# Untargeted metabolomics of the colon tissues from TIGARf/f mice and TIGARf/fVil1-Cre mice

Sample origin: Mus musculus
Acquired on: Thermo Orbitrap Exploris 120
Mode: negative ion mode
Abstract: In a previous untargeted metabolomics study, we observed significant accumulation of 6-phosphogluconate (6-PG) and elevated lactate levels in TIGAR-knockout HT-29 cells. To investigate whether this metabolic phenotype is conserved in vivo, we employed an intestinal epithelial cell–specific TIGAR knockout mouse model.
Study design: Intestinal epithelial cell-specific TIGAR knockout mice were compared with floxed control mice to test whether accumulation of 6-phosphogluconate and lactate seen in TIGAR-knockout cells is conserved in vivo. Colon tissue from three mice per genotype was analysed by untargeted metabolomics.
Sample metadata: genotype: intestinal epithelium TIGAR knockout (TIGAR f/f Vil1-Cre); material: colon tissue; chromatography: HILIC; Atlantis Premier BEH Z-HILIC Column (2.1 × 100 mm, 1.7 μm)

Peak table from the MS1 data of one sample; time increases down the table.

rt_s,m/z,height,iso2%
391,83.025,6.2e5,-
392,87.009,3.1e6,-
392,129.019,2.2e6,-
392,175.025,5.4e5,-
392,157.014,3.9e5,-
392,353.004,3.1e6,-
392,558.038,3.9e5,-
393,129.019,2.9e6,-
393,193.024,1.5e6,-
393,554.123,1.1e6,-
393,114.056,4.2e5,-
393,85.029,2.0e6,-
393,130.999,9.8e5,-
393,191.014,7.2e5,-
393,152.787,4.0e5,-
393,143.046,1.8e6,-
393,991.491,8.0e5,-
393,635.121,6.2e5,-
393,665.155,5.3e5,-
393,146.046,4.1e5,-
394,275.017,1.5e6,-
394,96.970,1.3e6,-
394,991.691,9.6e5,-
394,165.040,8.8e5,-
394,210.088,8.6e5,-
394,179.046,7.8e5,-
394,288.066,6.4e5,-
394,152.787,5.6e5,-
394,217.016,4.6e5,-
394,826.576,4.3e5,-
394,71.014,3.8e5,-
394,95.025,3.8e5,-
394,154.947,3.5e5,-
394,254.078,3.8e6,-
394,316.060,1.7e6,-
394,273.002,1.6e6,-
394,147.030,6.0e5,-
394,992.092,4.6e5,-
394,653.101,4.5e5,-
394,202.079,3.1e6,-
394,166.975,2.0e6,-
394,115.004,1.4e6,-
394,991.290,7.4e5,-
394,296.565,7.3e5,-
394,197.057,5.2e5,-
394,326.043,5.1e5,-
394,330.060,5.1e5,-
394,668.064,4.4e5,-
394,128.035,3.3e6,-
394,201.071,1.2e6,24
394,482.102,1.0e6,-
394,826.074,6.7e5,-
394,283.264,4.5e5,-
394,561.169,4.4e5,-
395,203.087,2.0e6,-
395,156.936,1.4e6,-
395,634.130,1.4e6,-
395,179.056,1.0e6,-
395,649.101,9.6e5,-
395,244.952,8.8e5,-
395,148.964,7.3e5,-
395,991.892,6.7e5,-
395,307.069,4.3e5,-
395,254.982,3.7e5,-
395,427.053,2.0e6,6
395,826.242,6.9e5,-
395,270.029,3.6e5,-
395,226.942,2.4e6,-
395,175.018,1.7e6,-
395,168.989,1.2e6,-
395,408.046,4.0e5,-
395,779.127,3.9e5,-
395,409.043,1.4e6,-
395,426.057,4.9e5,-
395,145.062,4.0e5,-
395,228.051,3.5e5,-
396,203.050,2.9e6,5
396,442.017,1.5e6,-
396,169.062,1.4e6,-
396,306.057,1.1e6,-
396,74.025,8.4e5,-
396,100.004,4.9e5,-
396,192.023,3.8e6,-
396,112.052,2.6e6,-
396,87.009,2.2e6,-
397,191.026,4.1e5,-
397,391.032,7.8e5,-
397,83.025,6.1e5,-
397,78.959,3.0e6,-
397,667.064,1.5e6,-
397,457.602,7.9e5,-
397,333.029,6.4e5,-
397,506.972,5.0e5,-
397,414.971,4.2e5,-
398,134.047,1.0e6,-
398,334.026,4.3e5,-
398,74.025,7.4e5,-
398,669.059,6.3e5,22
398,363.034,7.5e5,-
398,201.026,1.6e6,3
